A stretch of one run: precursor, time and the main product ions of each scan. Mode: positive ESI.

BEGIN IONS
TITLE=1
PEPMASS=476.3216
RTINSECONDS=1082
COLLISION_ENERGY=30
59.0602 36
88.1119 100
102.1274 33
182.0154 25
188.7705 26
221.8523 26
386.4153 32
END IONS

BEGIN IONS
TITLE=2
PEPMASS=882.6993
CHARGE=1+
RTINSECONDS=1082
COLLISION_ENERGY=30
98.0783 6
123.0456 2
146.8723 2
184.0727 3
474.0900 2
536.4601 2
882.6987 100
END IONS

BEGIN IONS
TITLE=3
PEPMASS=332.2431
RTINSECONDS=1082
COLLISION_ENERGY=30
80.5545 47
88.1121 100
169.0839 51
END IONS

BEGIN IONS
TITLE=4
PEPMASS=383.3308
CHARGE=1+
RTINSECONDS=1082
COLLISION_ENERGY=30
77.9918 14
88.1121 30
314.9715 14
383.3292 100
END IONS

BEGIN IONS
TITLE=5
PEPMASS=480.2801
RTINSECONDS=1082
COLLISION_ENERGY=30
65.0431 15
88.1119 100
89.1157 27
228.0556 16
308.2830 16
464.3273 14
END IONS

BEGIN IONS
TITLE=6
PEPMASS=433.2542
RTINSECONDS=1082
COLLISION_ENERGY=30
50.7428 27
59.0603 100
63.7864 25
88.1117 42
110.6424 27
END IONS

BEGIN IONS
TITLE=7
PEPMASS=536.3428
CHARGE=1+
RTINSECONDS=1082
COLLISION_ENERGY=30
59.0605 100
88.1120 73
156.8556 48
173.9044 45
292.0839 49
344.0057 46
END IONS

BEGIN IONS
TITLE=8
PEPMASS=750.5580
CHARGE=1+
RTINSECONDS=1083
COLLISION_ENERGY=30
88.1119 100
END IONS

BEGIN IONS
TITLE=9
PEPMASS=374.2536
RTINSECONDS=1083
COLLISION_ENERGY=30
55.3534 25
74.0961 31
88.1119 100
END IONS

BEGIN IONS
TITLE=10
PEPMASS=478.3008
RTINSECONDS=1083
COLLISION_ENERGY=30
88.1119 100
END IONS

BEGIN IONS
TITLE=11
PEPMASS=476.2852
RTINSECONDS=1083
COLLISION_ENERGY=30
59.0603 55
86.9640 37
88.1121 100
102.1274 57
END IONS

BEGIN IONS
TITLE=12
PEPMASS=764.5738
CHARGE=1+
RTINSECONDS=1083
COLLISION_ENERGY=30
102.1275 100
125.0405 6
184.0750 6
223.7978 6
382.2475 6
549.6655 6
END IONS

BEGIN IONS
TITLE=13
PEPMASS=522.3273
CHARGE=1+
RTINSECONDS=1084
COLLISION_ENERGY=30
60.1812 35
64.2307 35
88.1120 100
90.9915 33
152.2456 36
END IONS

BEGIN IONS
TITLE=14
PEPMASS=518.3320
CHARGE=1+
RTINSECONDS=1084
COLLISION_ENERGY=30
59.0606 40
88.1120 100
155.8353 42
300.8013 36
344.7672 42
END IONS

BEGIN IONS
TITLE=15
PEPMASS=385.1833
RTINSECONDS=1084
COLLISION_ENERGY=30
88.1122 91
97.0648 100
101.0616 35
109.0645 88
END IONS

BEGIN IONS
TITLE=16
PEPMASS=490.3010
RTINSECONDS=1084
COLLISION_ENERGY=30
59.0603 31
88.1119 100
123.0804 19
200.9520 16
END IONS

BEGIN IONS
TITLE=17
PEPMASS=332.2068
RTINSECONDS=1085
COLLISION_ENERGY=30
60.7129 41
88.1119 100
181.1046 44
225.5511 49
236.1757 48
END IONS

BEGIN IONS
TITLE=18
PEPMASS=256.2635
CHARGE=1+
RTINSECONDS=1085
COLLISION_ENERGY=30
76.9775 10
113.9773 13
194.0099 13
256.2637 100
END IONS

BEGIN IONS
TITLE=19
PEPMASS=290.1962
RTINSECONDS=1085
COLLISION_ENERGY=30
107.9943 47
163.8713 42
167.1075 48
169.0867 100
205.9894 43
END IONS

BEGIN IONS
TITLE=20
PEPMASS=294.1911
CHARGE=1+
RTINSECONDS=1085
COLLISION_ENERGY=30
70.1585 79
106.3974 80
117.5298 70
193.7836 100
END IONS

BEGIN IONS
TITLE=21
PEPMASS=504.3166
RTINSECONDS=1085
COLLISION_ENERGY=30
59.0603 46
59.8918 34
65.9255 30
88.1120 100
102.1274 43
152.9022 31
198.8996 33
223.1122 33
END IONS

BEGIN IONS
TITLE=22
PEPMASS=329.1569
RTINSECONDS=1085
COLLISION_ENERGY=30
51.1923 98
85.5619 81
88.1120 90
88.6527 82
91.5666 85
108.9423 86
143.7449 100
146.7396 93
191.2765 89
329.1548 95
END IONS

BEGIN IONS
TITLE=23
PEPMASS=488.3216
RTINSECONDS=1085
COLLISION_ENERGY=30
88.1120 100
102.1278 22
146.8839 20
225.1486 18
END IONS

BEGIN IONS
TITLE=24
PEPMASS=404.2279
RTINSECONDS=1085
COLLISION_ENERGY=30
59.3580 22
88.1121 100
94.5331 20
114.8699 20
401.6141 19
END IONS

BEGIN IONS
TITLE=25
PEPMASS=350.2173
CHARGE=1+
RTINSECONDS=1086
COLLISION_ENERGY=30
54.7297 83
65.2577 100
84.8403 90
86.0294 87
117.6885 99
121.4974 96
END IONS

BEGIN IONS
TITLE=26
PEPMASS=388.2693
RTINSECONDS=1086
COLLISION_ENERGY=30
59.0602 13
88.1118 100
106.3723 11
114.4765 12
151.3184 11
END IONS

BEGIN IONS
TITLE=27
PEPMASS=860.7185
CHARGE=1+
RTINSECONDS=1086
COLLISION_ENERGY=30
120.6954 77
184.0733 100
220.3382 97
691.9614 75
791.4506 90
END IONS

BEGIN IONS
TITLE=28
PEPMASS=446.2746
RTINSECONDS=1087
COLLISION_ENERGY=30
64.8176 16
84.8472 15
88.1120 100
102.1273 27
195.3370 17
372.1898 14
END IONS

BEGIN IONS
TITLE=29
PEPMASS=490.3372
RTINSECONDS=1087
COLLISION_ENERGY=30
59.0607 28
70.3505 19
88.1120 100
131.3674 20
181.6569 17
409.7229 18
END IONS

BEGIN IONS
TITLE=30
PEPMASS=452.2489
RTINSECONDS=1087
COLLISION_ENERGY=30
79.1081 45
88.1122 68
89.0596 75
133.0860 94
239.1490 100
254.1642 42
322.0469 47
344.9794 42
END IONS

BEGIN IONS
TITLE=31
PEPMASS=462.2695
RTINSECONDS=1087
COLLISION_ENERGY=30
59.0604 34
88.1118 100
102.1276 33
384.3206 21
END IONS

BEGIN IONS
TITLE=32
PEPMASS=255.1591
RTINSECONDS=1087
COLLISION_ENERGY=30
109.1011 79
123.0807 100
129.8845 78
137.0950 88
150.8666 79
240.2539 76
END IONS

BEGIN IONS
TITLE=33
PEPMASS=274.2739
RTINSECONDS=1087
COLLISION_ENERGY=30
101.0589 17
113.0609 28
181.1018 13
239.1278 16
274.2741 100
END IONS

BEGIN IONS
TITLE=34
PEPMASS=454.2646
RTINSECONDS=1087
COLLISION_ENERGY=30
88.1119 100
402.7659 62
405.1270 69
410.7443 64
END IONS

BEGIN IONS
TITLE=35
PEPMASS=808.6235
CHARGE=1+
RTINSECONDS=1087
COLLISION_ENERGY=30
184.0733 11
204.1154 7
242.9228 6
263.9318 7
264.1227 14
311.3058 7
730.0510 7
758.5887 8
776.5978 63
777.5981 8
808.6226 100
END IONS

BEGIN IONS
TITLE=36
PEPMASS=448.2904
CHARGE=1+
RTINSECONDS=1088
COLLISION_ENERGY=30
59.0605 21
74.0967 9
88.1119 100
102.1275 13
END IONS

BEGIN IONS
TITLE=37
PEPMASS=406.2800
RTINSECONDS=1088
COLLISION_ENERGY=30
88.1121 100
96.0464 58
97.0650 65
102.1280 66
276.2916 53
END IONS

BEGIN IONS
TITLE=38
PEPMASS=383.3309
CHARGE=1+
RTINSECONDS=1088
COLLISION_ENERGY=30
67.7840 15
88.1120 33
243.0055 15
383.3299 100
END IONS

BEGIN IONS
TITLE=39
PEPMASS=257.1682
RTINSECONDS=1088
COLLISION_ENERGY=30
51.9377 14
76.0384 15
175.0899 24
216.0160 14
257.1671 100
END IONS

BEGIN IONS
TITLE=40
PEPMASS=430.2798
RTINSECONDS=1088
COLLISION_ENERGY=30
51.9107 18
59.2221 18
67.1534 17
72.4481 19
80.1643 18
88.1118 100
96.5051 21
112.7810 19
174.6854 19
199.3950 19
END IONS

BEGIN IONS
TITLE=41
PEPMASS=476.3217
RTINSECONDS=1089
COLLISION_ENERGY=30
59.0602 45
74.0960 31
88.1120 100
99.0448 34
102.1279 45
125.0589 27
END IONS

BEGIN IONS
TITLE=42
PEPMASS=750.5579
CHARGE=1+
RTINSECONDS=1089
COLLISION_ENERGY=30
88.1119 100
750.5512 76
END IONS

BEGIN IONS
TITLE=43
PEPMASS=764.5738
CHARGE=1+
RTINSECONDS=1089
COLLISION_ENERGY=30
102.1275 100
184.0735 11
184.1474 5
225.1692 5
412.2375 6
END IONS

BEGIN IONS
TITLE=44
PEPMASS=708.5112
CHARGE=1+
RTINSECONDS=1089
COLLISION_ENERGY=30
327.8551 13
329.2767 16
330.3455 14
362.0974 12
387.9341 15
495.2640 100
514.1559 13
514.4361 13
551.3280 95
607.3894 69
611.5238 13
663.4581 37
END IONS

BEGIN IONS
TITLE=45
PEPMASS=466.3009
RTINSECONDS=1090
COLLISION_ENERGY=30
80.9420 87
111.1045 100
118.0993 90
227.0887 91
338.7973 93
END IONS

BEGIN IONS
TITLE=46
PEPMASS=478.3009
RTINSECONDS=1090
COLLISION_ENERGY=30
88.1118 100
END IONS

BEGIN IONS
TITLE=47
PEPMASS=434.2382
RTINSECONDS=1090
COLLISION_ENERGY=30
88.1120 100
126.8680 30
141.1398 35
275.7094 29
428.2288 30
END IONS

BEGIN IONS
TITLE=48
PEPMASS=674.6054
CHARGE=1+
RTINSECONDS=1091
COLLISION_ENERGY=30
109.4083 9
117.0542 9
674.6087 100
END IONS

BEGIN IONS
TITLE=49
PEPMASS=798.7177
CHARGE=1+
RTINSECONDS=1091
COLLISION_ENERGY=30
184.0730 100
243.1259 67
550.4390 75
END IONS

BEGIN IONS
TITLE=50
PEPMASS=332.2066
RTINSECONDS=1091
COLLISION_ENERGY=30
61.8643 29
88.1122 100
160.1998 32
END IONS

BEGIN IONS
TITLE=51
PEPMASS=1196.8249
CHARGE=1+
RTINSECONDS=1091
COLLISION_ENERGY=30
135.0818 83
184.0729 88
378.3831 100
590.9108 93
END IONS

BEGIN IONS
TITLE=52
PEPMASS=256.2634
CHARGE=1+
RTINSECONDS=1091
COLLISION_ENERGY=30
67.2024 10
111.0795 13
256.2632 100
END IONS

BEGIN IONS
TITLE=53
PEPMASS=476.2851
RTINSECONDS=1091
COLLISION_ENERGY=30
59.0605 31
74.0963 37
88.1121 100
102.1275 48
353.6609 31
383.6685 30
END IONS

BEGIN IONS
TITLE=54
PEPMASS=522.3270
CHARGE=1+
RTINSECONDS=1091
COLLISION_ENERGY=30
88.1119 100
102.1278 50
199.7776 29
300.8686 27
410.2105 34
504.0387 32
END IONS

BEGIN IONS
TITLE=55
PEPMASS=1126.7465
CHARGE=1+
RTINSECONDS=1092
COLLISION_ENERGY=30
119.0852 100
133.0646 25
235.0640 24
366.2935 24
528.0027 22
635.4246 25
803.5253 24
END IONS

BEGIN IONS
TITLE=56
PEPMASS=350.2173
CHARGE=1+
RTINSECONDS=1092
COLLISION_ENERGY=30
54.1656 86
57.0831 88
318.6310 100
END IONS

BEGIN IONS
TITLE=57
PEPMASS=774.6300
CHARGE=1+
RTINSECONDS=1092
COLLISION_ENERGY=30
184.0736 100
206.0179 45
276.0795 53
361.9255 48
635.5878 54
END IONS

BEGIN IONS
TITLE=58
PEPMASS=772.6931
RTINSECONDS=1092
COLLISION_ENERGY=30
113.0595 100
114.0636 27
128.0198 23
184.0730 44
230.1051 23
292.0333 24
367.3214 79
496.2722 24
633.2186 25
END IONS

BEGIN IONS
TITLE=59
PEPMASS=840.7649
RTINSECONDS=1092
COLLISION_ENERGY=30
88.1120 100
132.1584 18
184.0741 30
469.8772 18
519.9302 18
560.0822 21
699.6327 22
809.6282 18
END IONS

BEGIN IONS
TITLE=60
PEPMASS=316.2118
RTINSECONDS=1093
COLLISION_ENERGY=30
88.1120 100
88.9402 46
93.9468 45
102.0912 65
184.9719 44
316.2155 65
END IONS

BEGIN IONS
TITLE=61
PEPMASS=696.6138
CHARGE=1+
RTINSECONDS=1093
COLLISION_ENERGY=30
85.1632 55
88.1118 100
89.2076 60
124.6333 62
169.5533 59
320.7033 63
END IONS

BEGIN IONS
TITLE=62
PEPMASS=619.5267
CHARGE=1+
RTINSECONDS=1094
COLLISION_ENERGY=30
70.0945 5
85.9190 6
88.1121 18
102.1277 8
120.1023 7
184.0753 8
251.2542 6
619.5270 100
END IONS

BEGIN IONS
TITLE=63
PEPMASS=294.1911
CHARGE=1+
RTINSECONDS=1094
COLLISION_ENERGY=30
55.6811 65
111.8598 86
114.5237 100
END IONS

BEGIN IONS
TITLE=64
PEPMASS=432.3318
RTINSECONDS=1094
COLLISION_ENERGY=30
71.0703 6
74.0965 11
88.1119 100
102.1276 22
END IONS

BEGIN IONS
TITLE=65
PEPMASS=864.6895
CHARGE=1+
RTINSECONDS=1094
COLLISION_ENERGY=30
140.0014 7
184.0733 16
256.2212 7
361.8829 8
377.4479 7
543.0278 7
665.9374 7
864.6873 100
END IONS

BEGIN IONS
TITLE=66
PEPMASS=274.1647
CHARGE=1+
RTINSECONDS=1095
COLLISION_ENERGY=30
90.9724 79
193.1237 100
237.0939 67
END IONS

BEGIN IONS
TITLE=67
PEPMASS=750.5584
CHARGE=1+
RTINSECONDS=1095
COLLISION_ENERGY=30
88.1119 100
END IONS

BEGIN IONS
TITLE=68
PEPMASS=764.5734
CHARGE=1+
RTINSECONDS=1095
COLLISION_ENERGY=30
102.1275 100
END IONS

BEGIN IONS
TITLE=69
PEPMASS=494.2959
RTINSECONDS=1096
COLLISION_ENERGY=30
69.9411 19
88.1122 66
102.1271 100
154.0013 24
END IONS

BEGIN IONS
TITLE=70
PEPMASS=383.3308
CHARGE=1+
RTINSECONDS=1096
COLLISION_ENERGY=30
55.9824 16
88.1120 40
109.0505 13
243.9399 16
383.3290 100
END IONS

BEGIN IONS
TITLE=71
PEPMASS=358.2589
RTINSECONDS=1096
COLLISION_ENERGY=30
62.9506 12
84.0666 14
88.1120 100
102.1276 39
END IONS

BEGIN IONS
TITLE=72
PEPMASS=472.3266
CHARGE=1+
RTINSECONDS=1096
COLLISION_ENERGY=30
54.0861 15
59.0602 15
88.1120 100
102.1276 41
137.5561 14
324.4183 15
332.5347 19
END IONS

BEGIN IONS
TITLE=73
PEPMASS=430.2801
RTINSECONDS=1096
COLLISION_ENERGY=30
74.0964 17
88.1118 100
102.1274 22
106.3245 11
END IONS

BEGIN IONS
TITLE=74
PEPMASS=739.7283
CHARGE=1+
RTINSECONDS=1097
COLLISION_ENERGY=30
88.1119 100
END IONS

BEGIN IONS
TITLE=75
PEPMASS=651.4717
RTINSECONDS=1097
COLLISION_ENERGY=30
238.2525 29
250.2527 100
250.2838 7
268.2637 17
350.1885 5
443.3033 5
616.6012 11
634.6125 6
651.4704 77
END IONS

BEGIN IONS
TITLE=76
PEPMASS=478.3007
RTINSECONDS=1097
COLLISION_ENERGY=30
88.1118 100
END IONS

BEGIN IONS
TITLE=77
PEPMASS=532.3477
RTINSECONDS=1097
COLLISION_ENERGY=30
88.1118 100
102.1275 33
489.0449 15
528.7612 15
END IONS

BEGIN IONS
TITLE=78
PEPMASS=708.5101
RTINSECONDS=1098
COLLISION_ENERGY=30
88.1122 29
170.9070 17
275.7645 17
495.2645 100
551.3261 93
607.3944 67
663.4598 31
END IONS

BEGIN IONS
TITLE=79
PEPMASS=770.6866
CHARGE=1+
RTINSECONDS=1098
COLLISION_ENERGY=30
88.1114 56
93.4417 58
103.3674 57
107.5689 55
111.2401 62
184.0735 100
236.5995 54
END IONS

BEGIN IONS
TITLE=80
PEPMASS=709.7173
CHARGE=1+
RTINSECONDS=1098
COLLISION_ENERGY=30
88.1119 100
216.8772 10
250.2515 13
406.8526 11
410.8137 13
496.2711 21
552.3352 39
608.3975 23
END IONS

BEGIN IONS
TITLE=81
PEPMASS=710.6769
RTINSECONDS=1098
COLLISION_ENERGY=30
88.1120 100
357.1233 20
410.1689 21
656.9022 23
END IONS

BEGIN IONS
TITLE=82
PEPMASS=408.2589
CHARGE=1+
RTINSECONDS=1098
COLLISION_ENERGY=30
88.1119 100
89.0596 81
97.0643 99
195.1235 81
END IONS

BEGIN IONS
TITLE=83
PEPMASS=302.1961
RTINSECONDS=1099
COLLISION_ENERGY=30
69.3314 100
93.7308 87
281.7395 93
END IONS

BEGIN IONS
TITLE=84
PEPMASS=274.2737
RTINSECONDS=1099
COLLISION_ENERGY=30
87.9797 14
140.1162 12
239.1268 13
274.2740 100
END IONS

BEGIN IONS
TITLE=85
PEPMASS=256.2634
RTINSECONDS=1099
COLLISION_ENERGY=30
52.9637 10
58.0471 12
106.1011 14
111.9473 11
256.2628 100
END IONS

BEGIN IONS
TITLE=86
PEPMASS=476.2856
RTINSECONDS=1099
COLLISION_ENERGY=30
59.0605 49
74.0963 30
88.1118 100
99.0434 36
100.8767 27
102.1273 35
337.8385 25
END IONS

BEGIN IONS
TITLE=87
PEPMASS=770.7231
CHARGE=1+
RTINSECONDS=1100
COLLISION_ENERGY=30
83.4367 45
113.0597 100
137.3176 46
141.3478 47
158.3825 41
596.6572 46
END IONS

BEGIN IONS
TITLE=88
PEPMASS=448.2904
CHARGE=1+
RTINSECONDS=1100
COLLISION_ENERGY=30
64.3305 12
80.2093 12
88.1118 100
100.6643 11
128.1271 11
388.6906 12
END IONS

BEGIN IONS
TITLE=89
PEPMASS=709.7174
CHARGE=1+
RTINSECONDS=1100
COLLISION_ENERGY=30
88.1123 98
225.0725 100
376.2368 81
453.4856 70
603.0262 84
END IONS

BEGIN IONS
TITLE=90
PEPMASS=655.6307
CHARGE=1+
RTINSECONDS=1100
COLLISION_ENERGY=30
139.1665 21
250.2550 21
251.2570 26
283.2630 100
284.2648 90
286.2739 23
311.2941 67
312.2975 62
370.3331 39
371.3356 41
399.3658 40
494.0254 21
637.6378 38
END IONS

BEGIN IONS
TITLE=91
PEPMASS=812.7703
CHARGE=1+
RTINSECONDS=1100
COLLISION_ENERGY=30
88.1119 100
88.9411 16
177.1943 19
184.0742 23
356.2570 19
511.2167 21
735.8198 21
804.4304 17
END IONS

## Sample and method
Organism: Caenorhabditis elegans
Acquired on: Thermo Orbitrap ID-X Tribrid
Method: positive mode lipidomics, C18
Material: whole worms (day 1 adults)
Genotype: osm-8(dr170) mutant
Time: day 1 adult
Medium: NGM plates with OP50, 51 mM NaCl
Sample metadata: sample source: C.Elegans tissue
Project: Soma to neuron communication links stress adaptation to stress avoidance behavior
